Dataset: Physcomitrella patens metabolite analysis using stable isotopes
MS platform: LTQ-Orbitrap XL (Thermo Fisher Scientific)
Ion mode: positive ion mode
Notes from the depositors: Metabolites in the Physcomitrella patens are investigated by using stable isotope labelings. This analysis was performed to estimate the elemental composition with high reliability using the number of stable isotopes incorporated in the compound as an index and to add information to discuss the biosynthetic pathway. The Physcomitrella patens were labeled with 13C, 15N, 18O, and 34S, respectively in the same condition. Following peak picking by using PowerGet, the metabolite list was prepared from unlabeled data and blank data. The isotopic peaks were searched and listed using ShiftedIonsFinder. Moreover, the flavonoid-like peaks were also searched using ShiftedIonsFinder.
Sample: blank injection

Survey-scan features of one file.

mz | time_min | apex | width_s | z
675.677 | 47.17 | 1.1e4 | 39 | 1
819.209 | 47.17 | 7.7e3 | 231 | -
456.369 | 47.17 | 6.5e3 | 258 | -
578.654 | 47.17 | 3.7e3 | 13 | -
535.349 | 47.17 | 3.5e3 | 259 | -
338.355 | 47.22 | 7.5e3 | 30 | -
352.340 | 47.22 | 5.5e3 | 249 | -
443.374 | 47.22 | 5.2e3 | 307 | -
664.607 | 47.22 | 3.9e3 | 47 | 1
626.581 | 47.22 | 3.2e3 | 125 | -
338.363 | 47.31 | 4.0e3 | 42 | -
820.209 | 47.31 | 3.9e3 | 189 | -
338.320 | 47.31 | 3.0e3 | 58 | -
372.348 | 47.35 | 7.7e3 | 14 | -
475.309 | 47.35 | 3.2e3 | 298 | -
593.158 | 47.40 | 4.3e3 | 252 | -
851.225 | 47.45 | 2.8e3 | 17 | 1
338.349 | 47.49 | 1.5e4 | 25 | -
552.484 | 47.49 | 5.0e3 | 74 | 1
722.506 | 47.59 | 7.4e3 | 29 | 1
197.695 | 47.64 | 2.9e3 | 58 | -
122.925 | 47.74 | 3.5e3 | 106 | -
269.248 | 47.74 | 2.9e3 | 23 | -
678.479 | 47.78 | 1.4e4 | 23 | 1
427.379 | 47.78 | 3.7e3 | 113 | -
883.278 | 47.78 | 2.8e3 | 131 | -
149.023 | 47.83 | 1.5e4 | 14 | -
818.212 | 47.88 | 2.1e4 | 251 | -
869.262 | 47.88 | 1.1e4 | 206 | -
205.086 | 47.88 | 7.1e3 | 18 | -
370.332 | 47.88 | 6.2e3 | 29 | -
366.301 | 47.88 | 4.0e3 | 23 | -
933.289 | 47.88 | 3.3e3 | 121 | -
484.401 | 47.93 | 6.0e3 | 341 | -
578.775 | 47.93 | 2.9e3 | 29 | -
206.886 | 47.93 | 2.7e3 | 94 | -
521.136 | 47.98 | 2.8e3 | 246 | -
463.339 | 47.98 | 2.7e3 | 74 | -
634.453 | 48.03 | 1.7e4 | 26 | 1
868.263 | 48.08 | 2.5e4 | 220 | -
855.207 | 48.08 | 1.1e4 | 168 | 1
368.425 | 48.08 | 1.1e4 | 33 | 1
1084.690 | 48.08 | 8.3e3 | 23 | -
851.281 | 48.08 | 4.2e3 | 42 | -
700.557 | 48.08 | 3.7e3 | 33 | -
272.259 | 48.08 | 3.4e3 | 24 | -
604.442 | 48.08 | 2.8e3 | 27 | -
852.221 | 48.08 | 2.7e3 | 30 | -
590.427 | 48.13 | 1.8e4 | 27 | 1
205.195 | 48.13 | 5.4e3 | 15 | -
870.260 | 48.13 | 3.3e3 | 85 | -
826.517 | 48.33 | 8.1e3 | 18 | 1
716.230 | 48.33 | 4.6e3 | 234 | -
546.401 | 48.38 | 2.0e4 | 24 | 1
855.246 | 48.53 | 1.7e4 | 209 | -
872.182 | 48.53 | 1.4e4 | 136 | -
502.375 | 48.53 | 1.4e4 | 24 | -
362.309 | 48.53 | 8.0e3 | 629 | -
874.179 | 48.53 | 5.6e3 | 122 | -
892.279 | 48.53 | 5.5e3 | 234 | -
656.531 | 48.53 | 5.0e3 | 42 | -
850.220 | 48.53 | 5.0e3 | 15 | -
1423.862 | 48.53 | 4.2e3 | 119 | -
508.458 | 48.53 | 3.5e3 | 72 | -
516.390 | 48.58 | 3.4e3 | 33 | 1
871.181 | 48.68 | 2.0e4 | 158 | -
1422.858 | 48.68 | 8.6e3 | 125 | -
857.205 | 48.68 | 5.0e3 | 140 | -
732.547 | 48.68 | 4.4e3 | 33 | -
507.330 | 48.68 | 3.5e3 | 30 | -
503.378 | 48.68 | 3.0e3 | 27 | -
873.179 | 48.73 | 9.8e3 | 150 | -
458.348 | 48.73 | 8.0e3 | 24 | 1
472.364 | 48.73 | 3.7e3 | 36 | -
850.204 | 48.83 | 2.8e3 | 21 | -
284.295 | 48.88 | 1.8e4 | 36 | 1
414.322 | 48.88 | 4.0e3 | 24 | -
850.285 | 48.88 | 3.4e3 | 140 | 1
858.205 | 48.88 | 2.9e3 | 116 | -
314.269 | 48.88 | 2.8e3 | 27 | -
1421.855 | 48.93 | 1.1e4 | 137 | -
226.159 | 48.93 | 6.6e3 | 15 | -
688.522 | 48.93 | 5.4e3 | 36 | 1
612.505 | 48.93 | 5.0e3 | 39 | -
272.259 | 48.93 | 3.6e3 | 21 | -
464.432 | 48.93 | 3.1e3 | 18 | -
707.508 | 48.93 | 3.1e3 | 78 | -
290.848 | 49.08 | 3.9e3 | 202 | -
644.495 | 49.13 | 6.6e3 | 39 | 1
640.560 | 49.13 | 4.7e3 | 363 | -
299.258 | 49.18 | 5.7e3 | 21 | -
578.894 | 49.18 | 2.8e3 | 27 | -
370.332 | 49.28 | 4.9e3 | 15 | -
646.552 | 49.28 | 2.8e3 | 18 | -
600.468 | 49.33 | 5.8e3 | 42 | 1
568.479 | 49.43 | 5.3e3 | 33 | 1
403.233 | 49.53 | 1.0e4 | 15 | -
310.311 | 49.58 | 8.8e3 | 24 | -
556.442 | 49.58 | 6.6e3 | 42 | 1
425.215 | 49.58 | 2.8e3 | 18 | -
816.656 | 49.68 | 1.5e4 | 114 | -
1121.642 | 49.83 | 3.5e4 | 147 | 1
1083.686 | 49.83 | 1.4e4 | 42 | -
709.481 | 49.83 | 1.3e4 | 299 | -
1101.716 | 49.83 | 1.1e4 | 21 | -
328.285 | 49.83 | 9.7e3 | 42 | -
512.416 | 49.83 | 8.5e3 | 30 | -
424.364 | 49.83 | 8.2e3 | 39 | -
817.660 | 49.83 | 7.7e3 | 96 | 1
641.573 | 49.83 | 7.2e3 | 321 | -
644.495 | 49.83 | 6.0e3 | 15 | -
560.416 | 49.83 | 4.1e3 | 27 | -
1085.693 | 49.83 | 4.0e3 | 36 | -
1107.626 | 49.83 | 3.7e3 | 129 | 1
630.494 | 49.83 | 3.5e3 | 69 | -
1006.756 | 49.83 | 3.2e3 | 93 | -
604.442 | 49.83 | 3.2e3 | 78 | -
639.524 | 49.83 | 3.0e3 | 21 | -
1114.728 | 49.83 | 2.7e3 | 105 | -
1105.668 | 49.88 | 1.4e4 | 126 | 1
282.279 | 49.88 | 4.0e3 | 65 | -
344.280 | 49.88 | 3.1e3 | 24 | -
524.452 | 49.93 | 5.0e3 | 27 | -
793.246 | 49.98 | 2.3e4 | 45 | 1
804.264 | 49.98 | 2.3e4 | 48 | 1
368.316 | 49.98 | 1.2e4 | 18 | -
468.390 | 49.98 | 9.5e3 | 36 | -
781.188 | 49.98 | 6.6e3 | 51 | 1
638.521 | 49.98 | 6.5e3 | 27 | -
399.359 | 49.98 | 5.3e3 | 15 | -
390.298 | 49.98 | 3.7e3 | 24 | -
807.261 | 49.98 | 3.6e3 | 54 | -
473.345 | 49.98 | 3.0e3 | 12 | -
648.469 | 49.98 | 2.9e3 | 30 | -
531.387 | 49.98 | 2.8e3 | 21 | -
600.469 | 50.03 | 5.7e3 | 18 | -
642.576 | 50.03 | 3.2e3 | 326 | -
520.138 | 50.08 | 3.0e3 | 93 | -
503.108 | 50.13 | 3.9e3 | 48 | -
576.375 | 50.13 | 3.5e3 | 33 | -
806.261 | 50.23 | 7.7e3 | 51 | -
797.162 | 50.28 | 1.8e4 | 51 | 1
556.442 | 50.28 | 6.2e3 | 18 | -
446.120 | 50.33 | 2.1e4 | 15 | -
167.056 | 50.33 | 1.9e4 | 15 | -
298.082 | 50.33 | 1.4e4 | 15 | -
281.051 | 50.33 | 1.1e4 | 15 | -
149.045 | 50.33 | 9.6e3 | 15 | -
299.079 | 50.33 | 8.2e3 | 15 | -
355.070 | 50.33 | 6.6e3 | 21 | -
241.074 | 50.33 | 6.2e3 | 15 | -
485.113 | 50.33 | 4.9e3 | 15 | -
287.222 | 50.33 | 2.8e3 | 24 | -
224.063 | 50.38 | 8.7e3 | 15 | -
494.173 | 50.38 | 5.4e3 | 15 | -
429.089 | 50.38 | 3.6e3 | 45 | -
299.062 | 50.38 | 3.3e3 | 15 | -
781.226 | 50.43 | 9.9e3 | 51 | -
594.494 | 50.43 | 8.3e3 | 36 | 1
790.589 | 50.43 | 6.2e3 | 45 | -
690.507 | 50.43 | 6.0e3 | 195 | -
716.553 | 50.43 | 5.3e3 | 54 | -
717.447 | 50.43 | 4.1e3 | 206 | 1
746.543 | 50.43 | 3.6e3 | 143 | -
714.497 | 50.43 | 3.3e3 | 200 | -
480.426 | 50.43 | 3.2e3 | 36 | -
414.358 | 50.43 | 2.7e3 | 33 | -
512.416 | 50.48 | 9.7e3 | 18 | -
688.491 | 50.58 | 4.1e3 | 108 | -
746.563 | 50.63 | 8.1e3 | 48 | -
197.714 | 50.63 | 3.2e3 | 51 | -
745.521 | 50.63 | 2.9e3 | 21 | -
774.597 | 50.63 | 2.8e3 | 99 | -
468.390 | 50.67 | 8.4e3 | 18 | -
680.481 | 50.67 | 7.2e3 | 135 | -
550.468 | 50.72 | 1.2e4 | 27 | 1
568.192 | 50.72 | 2.8e3 | 109 | -
1100.713 | 50.77 | 1.7e4 | 33 | -
666.640 | 50.77 | 1.0e4 | 93 | -
672.526 | 50.77 | 1.0e4 | 48 | 1
777.549 | 50.77 | 6.7e3 | 42 | 1
710.485 | 50.77 | 5.7e3 | 63 | -
555.423 | 50.77 | 5.6e3 | 12 | -
546.598 | 50.77 | 5.5e3 | 102 | -
834.616 | 50.77 | 5.4e3 | 18 | -
702.517 | 50.77 | 5.3e3 | 36 | 1
1081.611 | 50.77 | 5.1e3 | 147 | 1
629.503 | 50.77 | 5.0e3 | 78 | -
688.162 | 50.77 | 4.9e3 | 27 | 1
1135.621 | 50.77 | 4.0e3 | 81 | -
714.508 | 50.77 | 3.7e3 | 99 | -
854.708 | 50.77 | 3.7e3 | 126 | -
1230.810 | 50.77 | 3.7e3 | 33 | -
462.270 | 50.77 | 3.5e3 | 26 | -
462.394 | 50.77 | 3.4e3 | 36 | -
476.410 | 50.77 | 3.4e3 | 69 | -
446.275 | 50.77 | 3.3e3 | 21 | -
718.548 | 50.77 | 3.3e3 | 111 | -
575.106 | 50.77 | 3.3e3 | 129 | -
584.437 | 50.77 | 3.2e3 | 45 | -
658.525 | 50.77 | 3.1e3 | 68 | -
426.270 | 50.77 | 3.1e3 | 27 | -
749.473 | 50.77 | 2.9e3 | 198 | -
432.296 | 50.77 | 2.8e3 | 21 | -
550.629 | 50.77 | 2.8e3 | 51 | -
628.464 | 50.77 | 2.8e3 | 39 | -
436.400 | 50.77 | 2.7e3 | 30 | -
424.364 | 50.82 | 9.9e3 | 21 | -
431.352 | 50.97 | 1.6e4 | 63 | 1
496.385 | 50.97 | 3.6e3 | 48 | -
506.442 | 51.03 | 1.0e4 | 33 | 1
380.337 | 51.03 | 5.0e3 | 18 | -
511.398 | 51.03 | 3.9e3 | 12 | -
452.359 | 51.03 | 3.8e3 | 18 | -
344.316 | 51.08 | 2.8e4 | 18 | 1
953.857 | 51.13 | 5.8e3 | 73 | -
747.566 | 51.13 | 2.8e3 | 42 | -
336.311 | 51.28 | 3.8e3 | 27 | -
817.519 | 51.33 | 1.4e4 | 84 | 2
628.500 | 51.33 | 1.3e4 | 87 | -
663.418 | 51.33 | 7.2e3 | 42 | -
537.150 | 51.33 | 7.0e3 | 108 | 1
669.531 | 51.33 | 5.7e3 | 141 | 1
467.371 | 51.33 | 5.3e3 | 30 | -
704.568 | 51.33 | 4.1e3 | 78 | -
768.497 | 51.33 | 4.0e3 | 45 | -
429.240 | 51.33 | 4.0e3 | 24 | -
724.471 | 51.33 | 3.8e3 | 27 | 1
669.449 | 51.33 | 3.4e3 | 108 | -
436.342 | 51.33 | 3.2e3 | 27 | -
802.677 | 51.33 | 3.1e3 | 145 | -
760.558 | 51.33 | 3.1e3 | 102 | -
610.239 | 51.33 | 3.0e3 | 36 | -
719.384 | 51.33 | 3.0e3 | 45 | -
1102.721 | 51.33 | 2.8e3 | 64 | -
576.484 | 51.33 | 2.7e3 | 135 | -
713.474 | 51.38 | 2.1e4 | 39 | 1
702.537 | 51.38 | 2.0e4 | 15 | 1
584.474 | 51.38 | 1.8e4 | 42 | -
1073.309 | 51.38 | 1.5e4 | 136 | 1
462.416 | 51.38 | 1.3e4 | 27 | 1
1146.327 | 51.38 | 1.2e4 | 133 | 1
1225.343 | 51.38 | 1.2e4 | 117 | -
648.426 | 51.38 | 1.1e4 | 51 | 1
681.428 | 51.38 | 1.1e4 | 45 | 1
699.459 | 51.38 | 1.1e4 | 39 | -
834.293 | 51.38 | 9.4e3 | 120 | -
674.594 | 51.38 | 8.9e3 | 135 | -
993.744 | 51.38 | 8.6e3 | 51 | 1
657.567 | 51.38 | 8.3e3 | 163 | 1
792.443 | 51.38 | 7.5e3 | 142 | -
413.266 | 51.38 | 6.9e3 | 24 | -
738.574 | 51.38 | 6.3e3 | 147 | 1
781.492 | 51.38 | 6.3e3 | 39 | -
644.510 | 51.38 | 6.1e3 | 67 | 1
819.996 | 51.38 | 5.4e3 | 60 | -
726.507 | 51.38 | 5.2e3 | 36 | -
630.174 | 51.38 | 4.9e3 | 9 | -
548.453 | 51.38 | 4.9e3 | 106 | -
720.563 | 51.38 | 4.9e3 | 82 | -
826.677 | 51.38 | 4.4e3 | 108 | 1
445.389 | 51.38 | 4.4e3 | 21 | -
688.573 | 51.38 | 4.2e3 | 90 | -
1044.720 | 51.38 | 4.0e3 | 126 | -
1128.371 | 51.38 | 3.7e3 | 117 | -
954.861 | 51.38 | 3.5e3 | 117 | -
681.484 | 51.38 | 3.4e3 | 45 | -
582.546 | 51.38 | 3.4e3 | 67 | -
723.462 | 51.38 | 3.1e3 | 27 | -
466.265 | 51.38 | 3.1e3 | 57 | -
524.307 | 51.38 | 3.0e3 | 93 | -
438.270 | 51.38 | 3.0e3 | 105 | -
632.510 | 51.38 | 3.0e3 | 64 | -
371.316 | 51.38 | 3.0e3 | 27 | -
1286.169 | 51.38 | 2.9e3 | 61 | -
422.326 | 51.38 | 2.9e3 | 24 | -
575.503 | 51.38 | 2.8e3 | 36 | -
436.328 | 51.38 | 2.8e3 | 84 | -
144.982 | 51.38 | 2.8e3 | 18 | -
700.536 | 51.38 | 2.7e3 | 145 | -
555.176 | 51.48 | 1.4e4 | 115 | -
744.518 | 51.48 | 4.4e3 | 210 | -
664.420 | 51.48 | 2.7e3 | 36 | -
352.321 | 51.53 | 3.0e4 | 21 | 1
726.487 | 51.53 | 2.9e4 | 36 | 1
698.455 | 51.53 | 2.3e4 | 39 | -
992.740 | 51.53 | 1.9e4 | 48 | -
663.466 | 51.53 | 1.4e4 | 27 | -
703.410 | 51.53 | 1.3e4 | 33 | 1
1417.903 | 51.53 | 1.2e4 | 48 | -
1295.366 | 51.53 | 1.1e4 | 124 | -
615.488 | 51.53 | 1.1e4 | 48 | -
834.718 | 51.53 | 9.4e3 | 182 | -
930.264 | 51.53 | 7.4e3 | 139 | 1
679.440 | 51.53 | 7.3e3 | 18 | -
589.429 | 51.53 | 7.3e3 | 36 | -
941.481 | 51.53 | 6.8e3 | 120 | -
808.703 | 51.53 | 6.7e3 | 148 | -
1075.307 | 51.53 | 6.6e3 | 142 | -
541.451 | 51.53 | 6.2e3 | 51 | -
228.196 | 51.53 | 5.9e3 | 18 | -
794.688 | 51.53 | 5.6e3 | 117 | -
633.455 | 51.53 | 5.6e3 | 24 | -
476.431 | 51.53 | 5.5e3 | 24 | -
562.469 | 51.53 | 5.3e3 | 114 | -
798.610 | 51.53 | 5.1e3 | 58 | 1
576.418 | 51.53 | 5.0e3 | 45 | -
828.693 | 51.53 | 4.9e3 | 156 | -
835.293 | 51.53 | 4.7e3 | 117 | -
197.720 | 51.53 | 3.9e3 | 42 | -
667.643 | 51.53 | 3.8e3 | 105 | -
618.495 | 51.53 | 3.5e3 | 138 | -
454.265 | 51.53 | 3.5e3 | 81 | -
496.367 | 51.53 | 3.3e3 | 147 | -
816.584 | 51.53 | 3.2e3 | 64 | -
754.517 | 51.53 | 3.1e3 | 36 | -
316.285 | 51.53 | 3.1e3 | 60 | -
774.486 | 51.53 | 3.1e3 | 120 | -
472.276 | 51.53 | 3.0e3 | 72 | -
700.462 | 51.53 | 2.9e3 | 36 | -
580.369 | 51.53 | 2.9e3 | 54 | -
432.260 | 51.53 | 2.9e3 | 87 | -
414.233 | 51.53 | 2.8e3 | 99 | -
596.393 | 51.63 | 6.3e3 | 135 | 1
585.477 | 51.63 | 4.8e3 | 48 | -
675.597 | 51.63 | 4.7e3 | 45 | -
392.314 | 51.63 | 4.4e3 | 18 | -
604.406 | 51.63 | 3.8e3 | 57 | -
820.498 | 51.63 | 3.7e3 | 79 | -
401.374 | 51.63 | 3.7e3 | 18 | -
768.672 | 51.63 | 3.6e3 | 154 | -
1014.499 | 51.63 | 3.0e3 | 75 | -
782.511 | 51.63 | 2.8e3 | 39 | -
904.825 | 51.68 | 2.9e4 | 355 | 1
832.295 | 51.68 | 2.3e4 | 160 | 1
929.265 | 51.68 | 2.0e4 | 154 | -
540.448 | 51.68 | 1.7e4 | 63 | -
868.459 | 51.68 | 1.4e4 | 139 | -
702.552 | 51.68 | 9.7e3 | 130 | 1
728.568 | 51.68 | 2.9e3 | 162 | -
924.232 | 51.68 | 2.8e3 | 70 | -
590.390 | 51.68 | 2.7e3 | 91 | -
614.484 | 51.73 | 2.9e4 | 48 | -
1416.899 | 51.73 | 9.9e3 | 54 | -
418.390 | 51.73 | 7.9e3 | 24 | -
1422.859 | 51.73 | 5.3e3 | 36 | -
718.424 | 51.73 | 5.1e3 | 127 | -
1418.906 | 51.73 | 3.7e3 | 51 | -
934.808 | 51.73 | 3.2e3 | 165 | -
667.515 | 51.73 | 3.0e3 | 85 | -
626.572 | 51.73 | 2.8e3 | 82 | -
616.479 | 51.73 | 2.8e3 | 186 | -
619.440 | 51.78 | 1.2e4 | 27 | -
635.413 | 51.78 | 6.0e3 | 42 | -
793.444 | 51.78 | 4.1e3 | 142 | -
432.405 | 51.78 | 3.8e3 | 21 | -
487.362 | 51.83 | 2.1e4 | 15 | -
575.414 | 51.83 | 1.5e4 | 39 | -
531.388 | 51.83 | 1.4e4 | 27 | -
545.403 | 51.83 | 6.7e3 | 33 | -
547.361 | 51.83 | 5.8e3 | 24 | -
591.387 | 51.83 | 5.7e3 | 48 | 1
423.345 | 51.83 | 3.7e3 | 24 | -
735.524 | 51.83 | 3.7e3 | 15 | -
415.043 | 51.88 | 1.7e4 | 18 | -
353.121 | 51.88 | 1.3e4 | 15 | -
767.157 | 51.88 | 7.6e3 | 18 | -
172.116 | 51.88 | 6.1e3 | 15 | -
417.041 | 51.88 | 4.8e3 | 18 | -
436.306 | 51.88 | 4.3e3 | 15 | -
422.290 | 51.93 | 4.7e3 | 15 | -
376.319 | 52.03 | 1.0e4 | 18 | -
385.379 | 52.03 | 4.9e3 | 18 | -
319.300 | 52.03 | 3.4e3 | 12 | -
667.607 | 52.09 | 6.4e3 | 109 | -
730.568 | 52.13 | 6.3e3 | 99 | -
195.123 | 52.13 | 2.8e3 | 51 | -
327.202 | 52.13 | 2.7e3 | 45 | -
1072.309 | 52.34 | 1.5e4 | 136 | -
350.327 | 52.34 | 9.1e3 | 51 | 1
283.175 | 52.34 | 4.3e3 | 51 | -
793.675 | 52.34 | 4.2e3 | 102 | -
702.175 | 52.34 | 3.9e3 | 17 | -
879.812 | 52.34 | 3.7e3 | 136 | -
1049.676 | 52.34 | 3.6e3 | 23 | -
333.300 | 52.34 | 3.0e3 | 60 | -
487.361 | 52.38 | 3.3e4 | 14 | 1
297.083 | 52.38 | 2.1e4 | 20 | 1
223.064 | 52.38 | 1.9e4 | 23 | -
496.421 | 52.38 | 1.7e4 | 62 | 1
446.120 | 52.38 | 1.5e4 | 23 | -
1148.326 | 52.38 | 1.0e4 | 130 | -
686.542 | 52.38 | 1.0e4 | 78 | 1
355.070 | 52.38 | 9.7e3 | 23 | 1
519.140 | 52.38 | 9.1e3 | 26 | 1
869.460 | 52.38 | 8.2e3 | 136 | -
501.377 | 52.38 | 6.8e3 | 14 | -
503.335 | 52.38 | 6.0e3 | 20 | -
315.094 | 52.38 | 5.9e3 | 17 | -
691.499 | 52.38 | 5.3e3 | 17 | -
